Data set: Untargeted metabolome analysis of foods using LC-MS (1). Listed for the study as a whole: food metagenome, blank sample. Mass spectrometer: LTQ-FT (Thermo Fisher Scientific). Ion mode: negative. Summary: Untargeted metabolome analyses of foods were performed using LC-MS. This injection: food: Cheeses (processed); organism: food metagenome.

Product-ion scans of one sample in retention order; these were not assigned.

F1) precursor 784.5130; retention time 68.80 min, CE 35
strong (>30%): 697.5147
medium (5-30%): 417.3478 696.8058
weak (<5%): 407.3717 408.9368 413.1334 415.3004 419.4375 435.4787 454.3106 716.6840

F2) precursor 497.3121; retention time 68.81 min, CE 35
strong (>30%): 407.3806
medium (5-30%): 451.2713 453.3974 461.2357 462.3113 479.2021
weak (<5%): 244.8196 269.2897 271.0328 277.0647 353.3604 383.2730 385.4610 389.3504 408.0439 409.3153 426.4784 428.9894 443.0817 452.3037 454.2319 459.2871 460.3858 480.8589

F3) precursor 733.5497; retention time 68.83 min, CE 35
strong (>30%): 673.6044

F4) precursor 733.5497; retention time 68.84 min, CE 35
strong (>30%): 673.6074 674.5549
weak (<5%): 646.1968

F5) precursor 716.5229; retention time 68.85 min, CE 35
strong (>30%): 255.2297 281.3101
medium (5-30%): 253.2418 256.3081 452.3583
weak (<5%): 434.2504 453.3517 460.4660 478.3683 479.5751 480.5677

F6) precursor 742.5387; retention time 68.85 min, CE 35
strong (>30%): 281.2401
medium (5-30%): 279.3141 282.3204 478.4783
weak (<5%): 284.2684 370.8105 460.2791 479.3112 653.1516 700.2211 725.4692

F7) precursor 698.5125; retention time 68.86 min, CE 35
strong (>30%): 279.2610
medium (5-30%): 436.4153 652.1523
weak (<5%): 417.3684 418.4108 582.3015 610.5760 626.0663 634.0263 647.5700 648.7019 654.1598 658.4203 662.1848 664.4938 678.3411 680.2520

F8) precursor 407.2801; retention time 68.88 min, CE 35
strong (>30%): 343.3355 345.3838
medium (5-30%): 251.2858 289.3447 327.3196 341.3148 353.3948 371.2754 389.4337
weak (<5%): 233.2328 249.2518 323.3719 333.3605 335.2350 351.3791 361.3037 362.3663 363.0820 369.4577 387.4443

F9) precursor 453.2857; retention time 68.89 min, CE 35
strong (>30%): 407.3456
weak (<5%): 200.8015 417.9181

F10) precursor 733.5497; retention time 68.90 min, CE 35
strong (>30%): 673.6262 674.5709
weak (<5%): 646.6172 675.2196 716.0533

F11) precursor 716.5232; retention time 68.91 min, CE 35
strong (>30%): 255.2570 281.2764
medium (5-30%): 256.2896 282.2749 452.3585
weak (<5%): 253.1726 254.1809 283.3328 434.3088 453.3278 478.2615 599.7385 627.3548

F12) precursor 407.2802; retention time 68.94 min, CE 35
strong (>30%): 343.3150 345.3473
medium (5-30%): 251.2892 289.3475 341.3563 353.3728 371.4141 389.3376
weak (<5%): 205.0723 233.2496 311.1199 335.3224 346.3406 351.3378 363.0469 369.3905 388.7099

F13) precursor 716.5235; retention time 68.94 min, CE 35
strong (>30%): 255.2545 281.2652
medium (5-30%): 253.3114 452.3370
weak (<5%): 434.3500 478.3798 480.3849 641.8426 655.0983 698.3939

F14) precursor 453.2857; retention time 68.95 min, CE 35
strong (>30%): 407.3911
weak (<5%): 200.8150 255.3163 256.2278 385.2562 391.3918 409.3062 417.0858 435.0906 439.2704

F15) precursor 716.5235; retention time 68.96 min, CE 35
strong (>30%): 255.2676 281.2729
medium (5-30%): 256.2971 452.3726
weak (<5%): 253.2146 453.4227 460.5099 478.0892 670.8881 672.3492 678.0397

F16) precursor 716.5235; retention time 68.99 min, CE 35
strong (>30%): 255.2653 281.2361
medium (5-30%): 452.3215
weak (<5%): 283.3304 362.3546 434.3742 478.2690 480.3004 645.0054 698.4771

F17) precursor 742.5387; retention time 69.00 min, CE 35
strong (>30%): 281.2366
medium (5-30%): 279.3163 478.3644
weak (<5%): 277.3397 283.2724 652.0013

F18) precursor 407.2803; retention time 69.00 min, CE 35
strong (>30%): 343.3530 345.3630
medium (5-30%): 251.2723 289.2529 341.2390 353.2694 371.4297 389.2847
weak (<5%): 233.2313 249.0468 279.0394 290.0911 311.0059 335.2528 344.3339 346.3466 351.3919 361.3706 362.2154 369.1899 372.2259

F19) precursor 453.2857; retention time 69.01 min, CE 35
strong (>30%): 407.4480
medium (5-30%): 200.8279 417.2672
weak (<5%): 228.2184 235.2506 298.9970 341.0569 374.3981 414.8584 418.0760 435.2640 437.3828 439.1956

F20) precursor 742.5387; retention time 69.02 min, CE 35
strong (>30%): 281.3289
medium (5-30%): 280.7007 478.3292 479.4240
weak (<5%): 279.1924 283.3307 307.7937 480.4746 481.4474 657.7614 703.6370

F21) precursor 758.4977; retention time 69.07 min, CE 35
strong (>30%): 671.4341
medium (5-30%): 255.1563 391.3681 409.3038
weak (<5%): 279.3209 382.1208 415.3409 435.1696 672.0637 690.5040 710.8456 712.3923 740.2336

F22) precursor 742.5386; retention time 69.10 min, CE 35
strong (>30%): 281.2704
medium (5-30%): 279.3143
weak (<5%): 478.7167 479.3851

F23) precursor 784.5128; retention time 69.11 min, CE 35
strong (>30%): 697.4431 698.4145
medium (5-30%): 279.2482 417.2918 418.2744 419.4741
weak (<5%): 278.3022 284.1736 415.3918 416.3479 435.1694 436.2121 439.0233 454.2200 521.3491 612.8159 716.6457 717.6540 755.9222 766.7704

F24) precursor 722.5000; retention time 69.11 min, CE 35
strong (>30%): 661.7823 662.5938
medium (5-30%): 704.0911
weak (<5%): 452.0522 454.2478 480.5671 554.4533 620.2761 635.4101 664.9394 673.8206 686.4717

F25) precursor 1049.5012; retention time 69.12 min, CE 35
strong (>30%): 673.5037 733.4095 1031.4648
medium (5-30%): 374.2617 489.3896 840.5770 884.5554 987.4907
weak (<5%): 306.3051 357.1042 553.5149 616.3347 636.4481 643.6144 655.3990 671.7764 674.4091 707.4944 715.3972 757.7420 769.5736 773.4869 802.3539 804.4215 849.8281 920.7019 962.6924 1013.3459

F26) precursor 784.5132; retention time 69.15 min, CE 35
strong (>30%): 697.4255
medium (5-30%): 415.2863 417.3215
weak (<5%): 255.2418 281.2734 419.4785 435.3937 437.4335 441.2157 454.3311 716.7151 743.9954 748.4335

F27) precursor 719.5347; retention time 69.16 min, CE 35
strong (>30%): 659.6337
weak (<5%): 255.1857 256.3048 281.2723 282.1900 284.1829 673.7914 709.7947

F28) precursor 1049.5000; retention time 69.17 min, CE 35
strong (>30%): 673.3794 733.5028 1031.4821
medium (5-30%): 374.2266 489.3173 715.4943 804.5159 840.4781 884.2758 987.4978
weak (<5%): 339.7815 411.2229 471.3803 553.4989 568.3126 621.5967 637.4759 734.4171 742.4644 749.3146 767.8457 777.5002 796.3888 802.1749 802.8147 997.3958 1005.3575 1033.5839

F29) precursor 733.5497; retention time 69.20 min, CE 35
strong (>30%): 673.5849
weak (<5%): 645.4929

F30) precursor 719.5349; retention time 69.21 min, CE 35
strong (>30%): 659.6110
weak (<5%): 255.2379 256.3080 281.7181 313.3805 600.0051 657.6763

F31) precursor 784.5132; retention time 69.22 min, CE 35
strong (>30%): 697.3741
medium (5-30%): 281.3185 415.3144 417.2817
weak (<5%): 277.3294 279.3028 283.2532 391.4559 419.0462 435.4007 454.1855 716.6137 748.2106

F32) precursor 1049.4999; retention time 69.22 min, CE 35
strong (>30%): 673.3486 884.2988 1031.5222
medium (5-30%): 374.2415 489.2216 674.4223 715.3561 733.4847 804.2153 840.4506
weak (<5%): 413.4008 471.2780 559.2188 577.7109 629.6849 636.5406 676.6981 749.4265 773.5237 784.3566 786.4706 802.7942 823.7660 844.5952 850.1049 884.9304 985.3931 987.5607

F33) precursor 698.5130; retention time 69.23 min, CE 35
strong (>30%): 279.3054
medium (5-30%): 418.4438 436.4047
weak (<5%): 494.4935 500.3049 652.4026 653.9667 662.4925 680.2221

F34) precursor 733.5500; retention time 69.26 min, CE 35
strong (>30%): 673.6427
weak (<5%): 646.4249 674.8824

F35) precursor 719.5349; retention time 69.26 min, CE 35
strong (>30%): 659.6159
weak (<5%): 255.2005 256.1746 281.2624 283.3005 454.2888

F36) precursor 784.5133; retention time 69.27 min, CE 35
strong (>30%): 697.5634
medium (5-30%): 415.2833 417.2662 435.2629 696.8512
weak (<5%): 279.2850 283.2407 419.2647 433.4201 454.2819 716.4619 748.3612 760.5613

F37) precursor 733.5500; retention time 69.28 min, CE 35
strong (>30%): 673.6069 674.6790

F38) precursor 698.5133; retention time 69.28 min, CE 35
strong (>30%): 279.3157
medium (5-30%): 281.2623 418.4366 436.3749
weak (<5%): 341.2943 417.2261 419.0465 433.1725 567.2095 600.3697 646.3185 647.5422 652.6844 667.3293 680.1583 681.6498

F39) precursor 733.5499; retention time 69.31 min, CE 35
strong (>30%): 673.5659

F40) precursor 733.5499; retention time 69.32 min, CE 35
strong (>30%): 673.6163 674.5656
weak (<5%): 646.2064 675.4277

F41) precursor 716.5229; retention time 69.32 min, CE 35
strong (>30%): 281.2890
medium (5-30%): 254.7523 256.2744 452.3968 478.3212
weak (<5%): 434.5203 435.4122 453.3844 479.5209 480.4440 628.1054

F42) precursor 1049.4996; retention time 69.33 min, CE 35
strong (>30%): 1031.4026 1032.4927
medium (5-30%): 374.2768 375.2869 489.3379 490.3887 673.4158 674.5525 716.3809 733.4166 734.4922 804.6517 805.3799 840.3484 841.5391 885.3419 988.6104
weak (<5%): 471.4568 630.3358 768.1385 833.6246 884.3148 918.5759 921.7510 936.1276 1005.4562 1006.5298 1033.5542

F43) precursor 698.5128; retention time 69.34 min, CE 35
strong (>30%): 279.3260 436.4327
medium (5-30%): 418.4220 652.3538
weak (<5%): 281.1656 417.1828 449.1524 676.0815 680.5725 681.4832 689.4494

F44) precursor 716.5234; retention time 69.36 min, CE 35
strong (>30%): 255.3063 281.3409
medium (5-30%): 253.2913 452.3998
weak (<5%): 214.1354 460.4021 478.4197 480.4047 698.1837

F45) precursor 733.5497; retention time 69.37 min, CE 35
strong (>30%): 673.6003 674.6570
weak (<5%): 646.6402

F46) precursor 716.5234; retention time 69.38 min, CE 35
strong (>30%): 255.2149 281.3444
medium (5-30%): 282.3310 452.3673
weak (<5%): 283.3206 453.3589 460.3588 478.2867

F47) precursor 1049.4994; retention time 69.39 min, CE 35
strong (>30%): 1032.4683
medium (5-30%): 374.2484 375.2599 489.2013 673.4928 674.3843 715.5208 716.5414 733.5140 734.5132 840.5105 841.5425 884.4021 885.3423 1031.4832
weak (<5%): 425.3051 656.8180 671.6055 675.5333 768.4598 804.5344 805.4507 917.6946 918.4775 935.6672 987.4572 988.5549 1006.3024

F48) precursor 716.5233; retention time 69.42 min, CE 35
strong (>30%): 255.3087 452.3184
medium (5-30%): 253.2831 283.2834 478.4167
weak (<5%): 227.0545 240.0904 279.0951 311.3652 391.3973 434.3930 480.1481 661.6685 663.3553 678.6411 680.6502 681.3835 698.0735

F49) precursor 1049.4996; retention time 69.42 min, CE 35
strong (>30%): 1031.6321 1032.5188
medium (5-30%): 374.1622 375.3583 489.2459 673.5242 674.4312 715.7673 733.5161 734.5198 840.5812 841.5527 884.3949 885.3633
weak (<5%): 357.2654 471.3713 490.2334 672.7648 675.4334 716.6181 804.5391 805.3698 866.4290 918.3169 987.4885 988.6646 1006.6221 1014.5931

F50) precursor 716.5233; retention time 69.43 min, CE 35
strong (>30%): 255.2339 281.2907
medium (5-30%): 256.3074 452.3262
weak (<5%): 253.1941 254.1822 284.3000 434.4766 453.2723 478.3351 480.4743 671.0648 677.0014

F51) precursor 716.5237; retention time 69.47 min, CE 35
strong (>30%): 255.2247 281.2917
medium (5-30%): 253.3119 452.4661
weak (<5%): 434.3202 460.2578 478.2698 480.4743 670.5442 680.0239
